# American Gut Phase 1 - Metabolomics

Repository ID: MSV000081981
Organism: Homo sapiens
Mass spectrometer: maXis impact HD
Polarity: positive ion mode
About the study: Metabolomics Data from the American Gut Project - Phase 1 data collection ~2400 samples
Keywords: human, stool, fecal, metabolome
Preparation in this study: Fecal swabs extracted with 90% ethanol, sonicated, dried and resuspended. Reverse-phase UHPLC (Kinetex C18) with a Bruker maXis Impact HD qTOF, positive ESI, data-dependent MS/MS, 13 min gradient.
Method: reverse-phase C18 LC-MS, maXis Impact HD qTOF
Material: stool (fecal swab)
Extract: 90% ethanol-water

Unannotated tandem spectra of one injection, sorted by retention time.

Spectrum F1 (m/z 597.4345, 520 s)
Mz <- c(597.4343, 173.1519, 594.4931, 81.0291, 115.1109, 233.1745, 339.3261, 311.2991, 117.0922, 594.6129, 185.1318, 595.4135, 101.0956, 175.1279)
rel <- c(100.0, 3.7, 1.7, 1.5, 1.4, 1.3, 1.1, 0.9, 0.7, 0.7, 0.7, 0.7, 0.6, 0.6)

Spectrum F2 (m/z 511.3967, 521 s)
Mz <- c(511.3980, 509.5503, 508.5418, 508.5822, 123.1222, 509.5027, 509.4322, 265.1763, 509.3911, 245.2292, 199.1475, 285.2966, 93.0627, 275.1695)
rel <- c(100.0, 19.3, 18.0, 8.0, 7.1, 7.1, 5.4, 5.1, 4.9, 4.4, 4.2, 4.2, 4.1, 4.1)

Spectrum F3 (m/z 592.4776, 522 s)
Mz <- c(227.2000, 199.1670, 592.4810, 255.2291, 171.1348, 175.1311, 310.3065, 200.1715, 590.4816, 117.0893, 228.1981, 589.4183, 173.1539, 256.2339)
rel <- c(100.0, 73.3, 56.2, 40.8, 34.4, 21.5, 17.5, 17.4, 13.0, 12.1, 10.6, 8.6, 7.0, 5.9)

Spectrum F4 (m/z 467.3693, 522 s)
Mz <- c(467.3735, 126.0207, 465.2346, 465.2804, 118.0929, 194.0427, 215.1791, 133.0850, 341.2715, 464.5298, 97.1057, 255.2040, 407.9061, 209.0642)
rel <- c(100.0, 16.4, 11.9, 9.3, 9.1, 8.7, 8.3, 6.9, 6.9, 6.9, 6.7, 6.7, 6.1, 5.9)

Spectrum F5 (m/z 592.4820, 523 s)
Mz <- c(255.2320, 171.1383, 227.1992, 592.4769, 199.1689, 117.0893, 310.3081, 173.1533, 117.0509, 590.4568, 309.3284, 172.1426, 175.1332, 575.4512)
rel <- c(100.0, 93.3, 68.5, 54.9, 46.7, 32.8, 22.8, 21.0, 20.7, 16.7, 16.1, 10.9, 10.7, 10.3)

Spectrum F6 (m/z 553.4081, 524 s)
Mz <- c(553.4078, 311.2924, 551.3672, 117.0879, 550.6250, 550.4268, 175.1327, 296.2578, 87.0473, 429.3671, 255.1517, 551.5142, 133.0847, 215.1367)
rel <- c(100.0, 2.5, 2.4, 2.4, 2.1, 2.0, 1.9, 1.5, 1.2, 1.0, 0.9, 0.9, 0.9, 0.8)

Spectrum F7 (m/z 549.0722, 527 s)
Mz <- c(117.0884, 175.1298, 171.1372, 146.1120, 291.2201, 255.2272, 199.1642, 349.2643, 522.3201, 233.1744, 283.2845, 89.0649, 120.9654, 165.9406)
rel <- c(100.0, 95.2, 56.6, 36.0, 32.8, 27.5, 24.9, 21.7, 21.2, 20.1, 20.1, 19.6, 19.6, 18.0)

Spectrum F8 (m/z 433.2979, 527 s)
Mz <- c(98.9818, 178.9999, 194.9967, 433.2982, 180.9969, 213.0104, 164.9861, 165.9891, 197.0116, 414.3372, 85.1000, 431.3486, 311.2675, 126.8679)
rel <- c(100.0, 25.1, 19.7, 16.9, 10.1, 9.2, 7.7, 7.5, 6.8, 6.7, 6.0, 5.0, 4.2, 3.4)

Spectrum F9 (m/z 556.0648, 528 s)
Mz <- c(553.4096, 554.4077, 117.0903, 81.0293, 176.1306, 311.2858, 266.2774, 264.2656, 215.1465, 536.4976, 249.2639, 186.1172, 535.5051, 199.1228)
rel <- c(100.0, 59.2, 18.5, 16.9, 8.7, 8.0, 7.4, 7.1, 6.7, 6.1, 5.9, 5.8, 5.6, 5.4)

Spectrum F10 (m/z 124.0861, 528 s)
Mz <- c(124.0847, 123.9623, 123.0893, 122.9669, 124.0449, 123.0741, 124.0609)
rel <- c(100.0, 20.6, 7.2, 4.6, 3.9, 3.4, 2.8)

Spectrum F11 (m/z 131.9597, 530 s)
Mz <- c(121.9644, 131.9593, 123.9640, 122.9603)
rel <- c(100.0, 68.8, 6.0, 4.7)

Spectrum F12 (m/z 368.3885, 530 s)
Mz <- c(368.3897, 200.2013, 366.3769, 349.3331, 284.2811, 228.2278, 121.0981, 183.1856, 350.3253, 123.1146, 226.1573)
rel <- c(100.0, 7.9, 7.4, 6.1, 5.5, 5.3, 5.2, 4.2, 3.5, 3.3, 2.9)

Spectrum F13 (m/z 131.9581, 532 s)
Mz <- c(121.9637, 131.9612, 86.0950, 80.9380)
rel <- c(100.0, 42.7, 13.5, 4.8)

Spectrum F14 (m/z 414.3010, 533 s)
Mz <- c(414.3022, 201.1619, 173.1331, 95.0825, 339.2695, 119.0833, 197.1291, 158.0776, 229.1618, 243.1707, 318.2090, 306.2054, 254.1662, 82.0702)
rel <- c(100.0, 14.6, 14.3, 13.8, 13.6, 11.8, 11.3, 11.1, 11.1, 11.1, 9.0, 8.5, 8.3, 8.0)

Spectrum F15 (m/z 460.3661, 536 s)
Mz <- c(460.3691, 458.3403, 238.1286, 443.8494, 85.0990, 339.0819, 165.0855, 458.4567, 421.3735, 135.1142, 219.2122, 430.0008, 248.9570, 457.4152)
rel <- c(100.0, 18.1, 15.2, 13.4, 8.5, 8.5, 8.0, 7.5, 7.2, 6.5, 6.5, 6.5, 4.9, 4.9)

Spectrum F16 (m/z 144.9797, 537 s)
Mz <- c(121.9643, 131.9600, 144.9808)
rel <- c(100.0, 49.9, 29.4)

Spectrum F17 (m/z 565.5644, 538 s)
Mz <- c(310.3105, 565.5664, 282.2783, 262.2522, 311.3115, 300.3052, 563.3931, 548.5015, 299.3046, 175.1300, 204.1602, 283.2875, 327.3323, 108.0839)
rel <- c(100.0, 79.2, 72.9, 28.7, 24.7, 21.3, 17.9, 17.7, 17.5, 16.8, 16.8, 16.1, 15.0, 13.5)

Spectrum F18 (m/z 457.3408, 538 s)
Mz <- c(457.3441, 204.0114, 455.3291, 415.3301, 311.2595, 439.3889, 385.3578, 106.0760, 282.2157, 79.0527, 385.7227, 437.1453, 165.0868, 289.1079)
rel <- c(100.0, 12.2, 11.5, 10.8, 10.1, 10.1, 9.8, 9.5, 9.1, 8.8, 8.8, 8.8, 8.4, 8.4)

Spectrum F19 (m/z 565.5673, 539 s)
Mz <- c(310.3100, 565.5665, 282.2783, 117.0902, 299.3015, 311.3120, 327.3322, 175.1301, 283.2764, 309.3197, 549.5097, 233.1762, 281.2957, 562.3459)
rel <- c(100.0, 82.0, 72.5, 38.8, 28.6, 28.4, 21.4, 20.4, 15.3, 11.7, 11.7, 9.9, 9.7, 9.7)

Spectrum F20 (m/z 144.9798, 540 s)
Mz <- c(121.9644, 131.9599, 144.9804, 123.9638)
rel <- c(100.0, 55.4, 31.2, 3.4)

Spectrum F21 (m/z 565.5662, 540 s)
Mz <- c(565.5690, 282.2788, 310.3081, 175.1333, 299.3083, 283.2823, 311.3137, 327.3347, 281.2940, 117.0899, 309.3231, 115.0778, 233.1723, 262.2519)
rel <- c(100.0, 94.3, 91.7, 35.4, 32.2, 26.8, 26.2, 18.5, 12.6, 11.6, 11.5, 7.0, 7.0, 6.8)

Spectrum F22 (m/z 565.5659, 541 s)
Mz <- c(310.3100, 565.5667, 282.2783, 311.3147, 327.3359, 283.2825, 117.0888, 175.1322, 299.3035, 309.3239, 281.2966, 157.1223, 328.3446, 251.1846)
rel <- c(100.0, 87.7, 79.7, 37.1, 30.6, 26.2, 21.4, 17.1, 16.8, 15.3, 11.2, 9.2, 8.4, 6.0)

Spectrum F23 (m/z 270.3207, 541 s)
Mz <- c(218.1520, 251.2001, 195.1355, 230.2494, 92.0449, 236.1654)
rel <- c(100.0, 62.5, 50.0, 43.8, 37.5, 33.3)

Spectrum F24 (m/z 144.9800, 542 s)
Mz <- c(121.9641, 131.9600, 144.9801, 133.9567)
rel <- c(100.0, 47.0, 43.3, 2.2)

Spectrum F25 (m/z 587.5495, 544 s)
Mz <- c(587.5487, 186.1204, 117.0888, 247.8239, 585.4793, 87.0425, 311.3058, 487.3398, 585.4370, 419.1177, 584.4445, 81.0255, 201.0921, 556.4563)
rel <- c(100.0, 9.5, 9.0, 8.8, 8.5, 8.1, 8.1, 8.1, 7.2, 6.7, 6.7, 6.0, 5.6, 5.6)

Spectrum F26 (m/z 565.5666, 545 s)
Mz <- c(565.5663, 282.2780, 310.3098, 311.3135, 327.3381, 299.3060, 281.2938, 283.2789, 309.3240, 328.3374, 300.3051, 312.3147, 563.3814)
rel <- c(100.0, 72.8, 71.0, 23.4, 17.0, 14.7, 13.6, 12.3, 11.7, 4.1, 3.7, 1.8, 1.5)

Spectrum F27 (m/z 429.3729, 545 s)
Mz <- c(429.3733, 165.0902, 427.3011, 205.1224, 215.1773, 171.1140, 414.2964, 201.1671, 427.2559, 109.1052, 167.0675, 247.1646, 121.0655, 161.1307)
rel <- c(100.0, 81.9, 79.0, 21.7, 20.4, 19.1, 19.1, 14.6, 13.9, 13.3, 12.0, 12.0, 11.3, 11.3)

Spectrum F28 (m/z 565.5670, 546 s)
Mz <- c(565.5680, 282.2779, 310.3098, 309.3247, 311.3147, 283.2805, 299.3044, 327.3369, 281.2959, 300.3067, 328.3394)
rel <- c(100.0, 80.9, 71.2, 18.1, 16.2, 16.1, 15.2, 13.5, 13.3, 3.4, 3.2)

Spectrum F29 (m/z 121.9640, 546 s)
Mz <- c(121.9651, 122.0387, 122.0691, 121.0958)
rel <- c(100.0, 4.6, 4.2, 3.6)

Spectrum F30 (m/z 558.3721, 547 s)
Mz <- c(124.0877, 555.4178, 81.0676, 556.4169, 282.2760, 542.4908, 558.3718, 515.3142, 227.2348, 175.1423, 375.2010, 75.0426, 371.2319, 312.2971)
rel <- c(100.0, 96.8, 82.3, 80.7, 75.8, 69.3, 69.3, 62.9, 61.3, 59.7, 59.7, 58.1, 56.4, 53.2)

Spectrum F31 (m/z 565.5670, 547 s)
Mz <- c(565.5666, 282.2783, 310.3098, 311.3131, 327.3373, 299.3045, 309.3252, 283.2810, 281.2946, 300.3075, 328.3387, 284.2838, 312.3171)
rel <- c(100.0, 64.7, 62.8, 16.1, 15.6, 13.6, 13.4, 11.3, 10.7, 3.7, 3.3, 2.3, 2.1)

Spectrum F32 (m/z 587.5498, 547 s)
Mz <- c(587.5482, 117.0895, 586.0443, 585.4393, 175.1327, 146.1083, 115.0734, 488.4102, 176.1409, 318.0832, 125.1341, 311.3136, 559.2411, 138.1075)
rel <- c(100.0, 13.7, 7.0, 5.9, 5.1, 4.3, 4.3, 4.2, 4.0, 4.0, 3.9, 3.1, 3.0, 2.9)

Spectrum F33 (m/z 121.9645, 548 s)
Mz <- c(121.9636, 122.0950, 121.0672, 121.0154, 122.0586)
rel <- c(100.0, 17.1, 5.8, 5.2, 5.2)

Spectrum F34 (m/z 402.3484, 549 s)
Mz <- c(402.3505, 137.0580, 177.0880, 138.0634, 136.0469, 124.0483, 119.1443, 178.0964, 151.0667, 380.3423, 400.3605, 205.1225, 206.1328, 144.9802)
rel <- c(100.0, 27.0, 17.6, 16.6, 13.0, 12.1, 10.4, 10.4, 9.4, 8.8, 8.1, 7.8, 7.8, 7.5)

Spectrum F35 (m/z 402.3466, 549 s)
Mz <- c(402.3475, 137.0590, 138.0653, 177.0922, 150.0657, 162.0660, 83.0836, 136.0698, 145.0983, 178.0963, 164.0823, 135.0784, 139.1464, 163.0681)
rel <- c(100.0, 64.8, 32.4, 29.0, 11.7, 6.9, 5.8, 5.8, 5.8, 5.5, 4.9, 4.7, 4.7, 4.6)

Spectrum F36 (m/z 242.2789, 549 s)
Mz <- c(242.2825, 85.0972, 223.1467, 224.1920, 199.1097, 139.0734, 199.2232, 122.0917, 172.1250, 151.1485)
rel <- c(100.0, 14.6, 5.8, 3.4, 3.3, 3.1, 2.8, 2.4, 2.2, 2.0)

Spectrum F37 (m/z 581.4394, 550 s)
Mz <- c(581.4401, 282.2815, 579.5499, 283.2820, 310.3113, 562.4896, 324.2932, 561.4774, 558.0157, 323.3077, 367.3585, 531.0408, 301.7001, 311.2967)
rel <- c(100.0, 2.9, 2.6, 1.3, 1.3, 1.3, 1.2, 1.1, 1.1, 1.1, 1.1, 1.1, 1.1, 1.0)

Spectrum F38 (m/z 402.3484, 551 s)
Mz <- c(402.3483, 137.0579, 138.0672, 177.0898, 191.1066, 136.0504, 150.0646, 133.0666, 99.1163, 127.1502, 179.0910, 400.3685, 133.0908, 149.0966)
rel <- c(100.0, 41.2, 27.9, 25.4, 8.1, 6.7, 5.7, 3.7, 3.4, 3.4, 3.4, 3.4, 3.3, 3.0)

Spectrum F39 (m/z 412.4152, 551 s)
Mz <- c(412.4150, 410.3451, 395.3830, 151.0719, 410.4644, 118.0684, 324.2766, 388.9711, 229.1362, 396.3541, 115.0756, 204.1488, 277.2116, 175.1474)
rel <- c(100.0, 11.2, 9.8, 7.6, 6.2, 5.0, 4.7, 4.5, 4.4, 4.4, 4.1, 4.0, 4.0, 3.9)

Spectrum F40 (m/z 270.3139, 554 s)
Mz <- c(270.3153, 90.0124, 126.1341, 166.0685, 242.2532, 254.2428, 211.2429, 85.0971, 111.0038)
rel <- c(100.0, 5.6, 4.6, 4.6, 3.8, 3.6, 3.4, 3.3, 3.1)

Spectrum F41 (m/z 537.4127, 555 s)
Mz <- c(537.4053, 282.2792, 299.3018, 283.2766, 250.2511, 522.4948, 195.1470, 106.0884, 281.2964, 95.0847, 520.4181, 535.8697, 268.2626, 101.0662)
rel <- c(100.0, 64.4, 22.6, 20.9, 14.7, 13.7, 9.9, 7.9, 7.9, 7.7, 7.7, 7.7, 7.5, 7.2)

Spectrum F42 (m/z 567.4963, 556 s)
Mz <- c(282.2803, 565.5668, 310.3104, 299.3038, 283.2838, 311.3116, 567.4960, 309.3252, 281.2972, 327.3348, 300.3048, 328.3438, 565.4515, 312.3257)
rel <- c(100.0, 82.0, 81.2, 29.8, 25.8, 22.4, 16.3, 10.8, 7.2, 7.0, 6.0, 4.7, 3.8, 3.4)

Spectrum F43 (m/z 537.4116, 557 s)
Mz <- c(537.4129, 282.2780, 283.2810, 299.3053, 250.2527, 489.8214, 504.4822, 535.3212, 133.0932, 281.2885, 382.3457, 218.1915, 519.4993, 182.0589)
rel <- c(100.0, 16.7, 3.8, 3.3, 2.3, 2.1, 2.0, 2.0, 1.9, 1.9, 1.9, 1.8, 1.8, 1.6)

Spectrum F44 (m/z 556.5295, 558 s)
Mz <- c(556.5297, 538.5206, 270.2787, 539.5203, 252.2671, 520.5143, 540.5287, 271.2815, 253.2748, 554.5137, 554.4305, 521.5191, 123.1129, 87.0410)
rel <- c(100.0, 43.2, 27.8, 18.0, 10.5, 9.2, 6.0, 4.8, 3.7, 3.5, 3.4, 2.9, 2.9, 2.8)

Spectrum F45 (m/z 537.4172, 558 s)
Mz <- c(537.4105, 282.2768, 535.3205, 252.2674, 284.2997, 98.9839, 205.1879, 117.0921, 281.0476, 534.4096, 320.3388, 534.4647, 310.2263, 335.8162)
rel <- c(100.0, 33.3, 5.4, 5.0, 4.8, 4.6, 4.4, 4.2, 4.1, 4.1, 4.0, 3.7, 3.6, 3.6)

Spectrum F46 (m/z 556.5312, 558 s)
Mz <- c(556.5327, 538.5196, 270.2765, 539.5296, 520.5026, 252.2683, 554.5151, 240.2674, 268.2624, 538.4481, 95.0870, 81.0693, 311.2903, 521.5319)
rel <- c(100.0, 57.3, 18.9, 13.1, 12.1, 9.5, 6.2, 4.7, 3.8, 3.6, 3.6, 3.4, 3.3, 3.2)

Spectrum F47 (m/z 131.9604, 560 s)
Mz <- c(121.9642, 131.9588, 86.0948, 122.1191)
rel <- c(100.0, 45.0, 11.4, 3.2)

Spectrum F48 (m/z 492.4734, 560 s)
Mz <- c(98.9831, 119.0835, 456.8018, 236.2437, 457.4290, 83.0804, 455.4245, 96.0858, 193.1240, 175.0921, 221.0342, 256.2438, 456.3073, 234.2154)
rel <- c(100.0, 51.0, 29.8, 28.9, 27.9, 26.9, 26.9, 25.0, 24.0, 23.1, 23.1, 23.1, 23.1, 20.2)

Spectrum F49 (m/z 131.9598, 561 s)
Mz <- c(121.9637, 131.9585, 123.9636, 86.0963, 112.9546, 121.9881)
rel <- c(100.0, 29.5, 10.1, 8.5, 3.5, 2.6)

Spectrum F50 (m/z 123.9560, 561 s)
Mz <- c(83.0562, 97.0758)
rel <- c(100.0, 89.5)

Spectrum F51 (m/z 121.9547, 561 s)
Mz <- c(101.3874)
rel <- c(100.0)

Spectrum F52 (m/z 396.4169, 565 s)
Mz <- c(396.4166, 172.1702, 177.1688, 135.1200, 101.0943, 186.1350, 331.9435, 81.0679, 380.3249, 378.1442, 348.7035, 118.0623, 128.1014, 284.2926)
rel <- c(100.0, 9.9, 6.1, 6.0, 5.8, 5.4, 5.1, 4.7, 4.0, 3.6, 3.4, 3.3, 3.3, 3.3)

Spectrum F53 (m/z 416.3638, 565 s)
Mz <- c(416.3648, 151.0739, 150.0645, 191.1041, 152.0789, 205.1207, 177.0898, 123.0772, 173.0969, 192.1091, 159.0860, 164.0790, 122.0712, 414.3078)
rel <- c(100.0, 56.7, 11.0, 10.4, 8.6, 7.7, 4.7, 3.8, 2.5, 2.2, 2.0, 1.9, 1.9, 1.8)

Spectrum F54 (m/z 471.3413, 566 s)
Mz <- c(471.3378, 468.5434, 119.0060, 105.9998, 469.4026, 469.2924, 468.4295, 468.7147, 468.4981, 107.0868, 257.1597, 274.2528, 141.1446, 384.2916)
rel <- c(100.0, 24.2, 11.7, 10.7, 9.0, 8.5, 8.2, 8.0, 7.7, 7.2, 7.0, 6.5, 6.2, 6.2)

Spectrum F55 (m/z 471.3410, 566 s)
Mz <- c(471.3366, 104.9899, 468.5429, 468.4169, 469.3149, 159.0742, 410.7531, 454.4480, 426.4156, 469.5588, 161.0566, 469.1394, 191.0966, 399.2878)
rel <- c(100.0, 17.2, 13.4, 7.1, 5.9, 5.3, 4.3, 4.3, 3.6, 3.6, 3.0, 3.0, 2.7, 2.7)

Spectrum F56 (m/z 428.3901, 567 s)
Mz <- c(428.3917, 165.0897, 385.3465, 164.9673, 218.1297, 149.0907, 163.0853, 169.0963, 301.2880, 157.1006, 161.1291, 193.0764, 97.0987, 143.0827)
rel <- c(100.0, 34.1, 31.2, 25.4, 25.4, 23.9, 22.5, 18.8, 18.8, 18.1, 18.1, 18.1, 17.4, 17.4)

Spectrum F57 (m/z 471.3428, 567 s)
Mz <- c(104.9895, 468.5363, 178.1240, 93.0688, 195.1568, 411.3224, 469.2415, 135.1138, 249.1339, 469.4216, 313.0742, 469.3673, 467.4782, 468.3995)
rel <- c(100.0, 81.6, 39.5, 36.8, 34.2, 34.2, 32.9, 31.6, 31.6, 27.6, 25.0, 23.7, 21.1, 21.1)

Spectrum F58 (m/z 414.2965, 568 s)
Mz <- c(414.3008, 119.0876, 201.1646, 151.0710, 159.1156, 150.0699, 158.0829, 191.0953, 149.0960, 304.1936, 339.2598, 149.1358, 177.0905, 321.2645)
rel <- c(100.0, 19.4, 18.0, 17.5, 16.1, 15.6, 13.4, 12.3, 12.0, 11.5, 11.5, 11.2, 10.9, 10.4)

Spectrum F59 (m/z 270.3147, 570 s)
Mz <- c(270.3157, 126.0361, 85.0976, 172.0880, 227.2519, 233.1512, 268.2596)
rel <- c(100.0, 3.3, 2.6, 2.6, 2.4, 2.4, 2.3)

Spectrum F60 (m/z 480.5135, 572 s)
Mz <- c(480.5139, 366.8001, 98.9837, 465.1809, 284.9274, 419.2287, 256.2389, 361.1586, 380.2165, 434.3575, 478.3007, 433.3848, 477.3010, 478.4357)
rel <- c(100.0, 4.4, 4.3, 4.0, 3.7, 3.4, 3.0, 3.0, 3.0, 2.8, 2.8, 2.7, 2.7, 2.7)

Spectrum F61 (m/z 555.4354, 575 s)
Mz <- c(555.4357, 264.2685, 124.0830, 282.2791, 553.3484, 87.0414, 311.2982, 187.1264, 252.2590, 371.0934, 330.2720, 85.1015, 536.3417, 552.5207)
rel <- c(100.0, 10.6, 9.3, 8.4, 7.3, 5.1, 5.1, 4.4, 4.1, 4.1, 3.7, 3.6, 3.6, 3.6)

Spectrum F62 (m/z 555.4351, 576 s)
Mz <- c(555.4380, 282.2785, 553.3109, 89.0550, 118.0841, 553.4565, 300.2868, 308.2495, 535.5394, 552.3047, 97.1021, 264.2541, 330.3117, 342.2999)
rel <- c(100.0, 11.3, 8.6, 6.9, 6.5, 6.2, 5.7, 5.0, 4.6, 4.3, 4.1, 3.9, 3.9, 3.7)

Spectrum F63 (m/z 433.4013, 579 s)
Mz <- c(98.9822, 433.4033, 267.1721, 116.9913, 165.0831)
rel <- c(100.0, 39.9, 5.9, 5.3, 2.1)

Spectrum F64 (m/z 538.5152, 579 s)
Mz <- c(536.5756, 256.2625, 520.5056, 282.2755, 538.5217, 284.2888, 501.4515, 301.2855, 111.1189, 87.0390, 311.2882, 536.4048, 535.4199, 521.4913)
rel <- c(100.0, 24.3, 23.3, 23.1, 17.9, 12.1, 11.3, 7.6, 7.0, 5.8, 5.8, 5.8, 5.6, 5.4)

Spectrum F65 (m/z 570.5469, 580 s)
Mz <- c(570.5465, 552.5368, 284.2946, 553.5385, 266.2845, 534.5241, 285.2957, 267.2882, 535.5278, 302.3031, 554.5500, 254.2835, 268.2617, 567.4684)
rel <- c(100.0, 47.6, 25.6, 21.4, 11.8, 10.9, 7.0, 4.7, 4.7, 4.1, 3.9, 3.9, 3.0, 2.5)

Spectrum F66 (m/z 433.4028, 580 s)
Mz <- c(98.9828, 433.4037, 431.3847, 430.3698, 85.1000, 164.0801, 166.0950, 431.3506, 165.0849, 163.1093, 431.2670, 267.1662, 386.3911, 268.2157)
rel <- c(100.0, 40.7, 12.2, 7.6, 6.7, 6.6, 5.8, 5.8, 5.4, 4.6, 4.5, 4.0, 3.9, 3.7)

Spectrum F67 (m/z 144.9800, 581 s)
Mz <- c(121.9643, 131.9599, 144.9805)
rel <- c(100.0, 46.0, 40.0)

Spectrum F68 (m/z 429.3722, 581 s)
Mz <- c(429.3743, 427.2989, 165.0872, 191.1059, 177.0876, 163.1105, 205.1133, 233.1550, 149.0926, 275.1980, 384.3776, 191.2230, 160.1182, 257.8837)
rel <- c(100.0, 60.0, 58.4, 18.9, 16.1, 13.4, 11.2, 9.1, 7.8, 6.7, 6.7, 5.9, 5.6, 5.6)

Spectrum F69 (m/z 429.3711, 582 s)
Mz <- c(165.0884, 429.3726, 427.3058, 163.1083, 166.0907, 120.0940, 173.1296, 177.0859, 205.1203, 219.1367, 164.0815, 217.1553, 190.1060, 176.0835)
rel <- c(100.0, 93.9, 36.6, 13.4, 10.2, 8.5, 7.8, 7.8, 7.8, 7.6, 7.4, 7.1, 6.8, 6.6)

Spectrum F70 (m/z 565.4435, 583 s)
Mz <- c(565.4447, 562.3303, 282.2784, 546.5283, 310.3081, 157.1199, 283.2791, 548.5140, 300.2856, 309.3232, 284.2895, 563.3667, 547.5363, 563.9016)
rel <- c(100.0, 6.2, 6.1, 4.9, 3.9, 2.6, 2.2, 2.2, 2.0, 1.9, 1.9, 1.8, 1.6, 1.5)

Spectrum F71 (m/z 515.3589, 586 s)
Mz <- c(515.3555, 145.0808, 513.5143, 123.9680, 512.5104, 353.9239, 489.8168, 311.2989, 374.2589, 147.1122, 513.4146, 391.1785, 477.8220, 81.0727)
rel <- c(100.0, 9.2, 9.2, 7.8, 7.1, 5.9, 5.7, 5.3, 5.3, 4.9, 4.9, 4.7, 4.5, 4.3)

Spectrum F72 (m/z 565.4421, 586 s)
Mz <- c(565.4482, 282.2785, 562.3384, 546.5248, 310.3089, 563.3801, 327.3311, 300.2911, 299.3149, 309.3261, 546.2568, 148.0461, 284.2941, 550.5143)
rel <- c(100.0, 50.0, 14.1, 13.6, 12.9, 12.4, 11.1, 10.0, 8.2, 7.2, 7.2, 6.0, 6.0, 5.9)

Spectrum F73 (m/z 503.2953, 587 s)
Mz <- c(501.3322, 457.2820, 501.3736, 286.3181, 430.4962, 163.1505, 365.1901, 357.1841, 501.2782, 387.2315, 500.4288, 207.2095, 364.2999, 500.3692)
rel <- c(100.0, 98.7, 88.2, 48.7, 48.7, 46.0, 39.5, 38.2, 38.2, 35.5, 28.9, 26.3, 25.0, 23.7)

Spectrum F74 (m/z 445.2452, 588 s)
Mz <- c(399.2332, 443.3343, 443.3042, 358.2116, 443.0971, 83.0843, 163.1543, 341.1939, 165.0849, 144.9805, 384.3179)
rel <- c(100.0, 83.5, 68.3, 50.6, 41.8, 34.2, 31.6, 31.6, 30.4, 29.1, 29.1)

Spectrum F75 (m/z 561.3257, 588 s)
Mz <- c(561.3181, 559.3790, 515.3251, 559.5220, 364.1968, 339.0224, 282.2754, 559.4678, 135.1166, 329.3579, 97.0972, 327.3339, 557.1223, 542.4832)
rel <- c(100.0, 92.4, 15.5, 12.4, 9.9, 6.8, 6.5, 6.1, 5.8, 5.8, 4.5, 4.5, 4.5, 4.3)

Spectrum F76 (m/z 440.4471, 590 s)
Mz <- c(438.5010, 438.2344, 440.4437, 87.0411, 149.1319, 424.2732, 393.3536, 287.2048, 423.3103, 189.1640, 371.2104, 239.1168, 314.1590, 435.8027)
rel <- c(100.0, 10.9, 10.2, 6.4, 3.4, 3.3, 3.0, 2.9, 2.9, 2.8, 2.8, 2.3, 2.3, 2.1)

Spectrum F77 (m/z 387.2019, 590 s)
Mz <- c(387.1989, 385.2500, 385.2738, 341.1999, 274.2609, 317.1974, 364.1314, 149.0909, 331.1909, 385.3589, 168.0757, 83.1194)
rel <- c(100.0, 32.3, 23.3, 10.2, 6.5, 6.5, 6.3, 5.9, 5.2, 5.0, 4.6, 3.5)

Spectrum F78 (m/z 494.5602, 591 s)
Mz <- c(494.5648, 98.9819, 226.2500, 365.8727, 172.8626, 308.0498, 131.0868, 279.1273, 133.1021, 412.2558, 162.1232, 267.1719, 476.9789, 351.7062)
rel <- c(100.0, 9.5, 7.9, 5.1, 4.8, 4.7, 4.2, 4.2, 4.0, 4.0, 3.9, 3.7, 3.7, 3.6)

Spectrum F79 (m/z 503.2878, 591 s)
Mz <- c(503.2839, 457.2829, 501.3763, 133.0240, 411.2828, 148.0422, 113.0328, 177.1103, 399.0929, 500.3634, 121.0140, 415.2378, 501.3008, 84.0876)
rel <- c(100.0, 30.7, 10.6, 8.6, 8.3, 7.3, 7.1, 7.1, 6.0, 5.0, 4.8, 4.8, 4.8, 4.5)

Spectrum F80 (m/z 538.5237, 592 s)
Mz <- c(264.2667, 520.5074, 282.2747, 265.2712, 536.5784, 521.4990, 502.4887, 535.3400, 522.5240, 538.5204, 278.1883, 536.9612, 283.2771, 490.5103)
rel <- c(100.0, 49.2, 34.5, 28.9, 11.4, 10.2, 9.8, 8.5, 7.6, 7.1, 6.9, 5.3, 5.2, 5.2)

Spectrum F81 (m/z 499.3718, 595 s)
Mz <- c(499.3704, 133.0234, 87.0407, 497.3884, 457.3535, 224.1264, 175.1259, 411.3154, 119.0073, 145.0780, 204.1806, 104.0700, 496.2739, 496.4576)
rel <- c(100.0, 44.7, 25.3, 14.5, 10.8, 8.9, 8.7, 8.2, 7.6, 7.6, 7.6, 7.1, 7.1, 7.1)

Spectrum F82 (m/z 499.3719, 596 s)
Mz <- c(499.3754, 133.0237, 457.3512, 119.0046, 457.2648, 497.2772, 135.1165, 263.9184, 366.2632, 372.6844, 412.3206, 496.4710, 465.0228, 206.9911)
rel <- c(100.0, 48.3, 18.2, 13.8, 11.3, 11.0, 10.3, 10.3, 10.3, 10.0, 9.7, 9.7, 9.1, 8.5)

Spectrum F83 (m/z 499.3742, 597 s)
Mz <- c(499.3725, 133.0204, 119.0092, 457.3593, 458.3456, 192.9371, 133.0008, 87.0423, 497.8212, 160.1142, 440.3235, 232.1298, 496.3733, 283.1782)
rel <- c(100.0, 23.0, 13.0, 11.3, 9.0, 8.4, 8.2, 7.7, 7.7, 7.4, 7.4, 7.2, 7.2, 6.6)

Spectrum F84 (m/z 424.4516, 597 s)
Mz <- c(424.4524, 406.7235, 200.2032, 422.3517, 256.2668, 405.2935, 407.2973, 228.2264, 195.1192, 133.0853, 242.2880, 408.3121, 82.0638, 121.1016)
rel <- c(100.0, 7.1, 7.0, 6.0, 5.9, 5.3, 4.9, 4.1, 3.9, 3.8, 3.2, 3.2, 3.1, 3.1)

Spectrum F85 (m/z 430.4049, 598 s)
Mz <- c(430.4060, 427.3124, 81.0679, 247.2524, 428.3098, 397.3751, 108.0859, 189.1691, 261.0310, 147.1147, 165.1539, 149.1286, 165.0890, 98.9827)
rel <- c(100.0, 6.1, 5.6, 5.3, 5.1, 4.8, 4.1, 4.1, 4.0, 3.6, 3.6, 3.3, 3.3, 3.2)

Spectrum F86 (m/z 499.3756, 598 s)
Mz <- c(104.9931, 87.0429, 457.3421, 496.5618, 497.2678, 95.0836, 411.2909, 98.9844, 117.0911, 445.2373, 497.4155, 457.2426, 119.0048, 261.1644)
rel <- c(100.0, 94.5, 80.0, 64.5, 54.4, 35.6, 35.6, 33.3, 33.3, 33.3, 30.0, 28.9, 27.8, 27.8)

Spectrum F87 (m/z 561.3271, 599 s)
Mz <- c(561.3245, 559.3810, 264.2682, 515.3118, 546.5218, 559.5132, 265.2668, 519.2753, 283.2771, 559.4599, 329.2855, 125.0704, 536.3681, 262.1923)
rel <- c(100.0, 62.3, 14.8, 9.0, 8.6, 8.2, 6.3, 5.0, 4.4, 4.2, 4.1, 4.0, 3.6, 3.5)

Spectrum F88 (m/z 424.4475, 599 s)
Mz <- c(424.4501, 377.3181, 195.1293, 223.1223, 379.3104, 109.0992, 422.4282, 422.3764, 83.0840, 119.0851, 239.1411, 380.2380, 407.3731, 422.2356)
rel <- c(100.0, 6.4, 5.8, 4.7, 3.7, 3.5, 3.4, 3.3, 3.1, 3.1, 3.1, 3.1, 3.0, 2.8)

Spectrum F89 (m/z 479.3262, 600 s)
Mz <- c(479.3206, 124.9355, 109.1007, 431.3615, 267.1675, 98.9836, 306.2137, 283.1509, 460.3852, 325.1996, 193.1114, 256.2539, 345.0305, 419.2301)
rel <- c(100.0, 26.9, 7.8, 7.6, 7.4, 5.4, 5.4, 5.2, 5.2, 5.0, 4.6, 4.6, 3.8, 3.6)

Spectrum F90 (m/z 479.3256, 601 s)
Mz <- c(479.3230, 98.9828, 311.1390, 267.1729, 214.9867, 157.0889, 477.3072, 306.9079, 476.2792, 239.0853, 142.9528, 297.0845, 360.2295, 466.3854)
rel <- c(100.0, 22.9, 16.2, 8.8, 8.5, 8.3, 7.2, 6.9, 6.7, 6.5, 6.2, 5.3, 5.3, 4.8)

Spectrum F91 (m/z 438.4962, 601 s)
Mz <- c(98.9824, 87.0412, 189.0845, 242.2718, 127.0421, 270.3230, 203.1221, 337.1518, 421.1954, 99.1170, 100.9851, 268.1771, 200.0883, 101.0928)
rel <- c(100.0, 36.6, 21.9, 18.0, 16.4, 16.4, 15.3, 14.8, 14.8, 14.2, 14.2, 14.2, 13.7, 13.1)
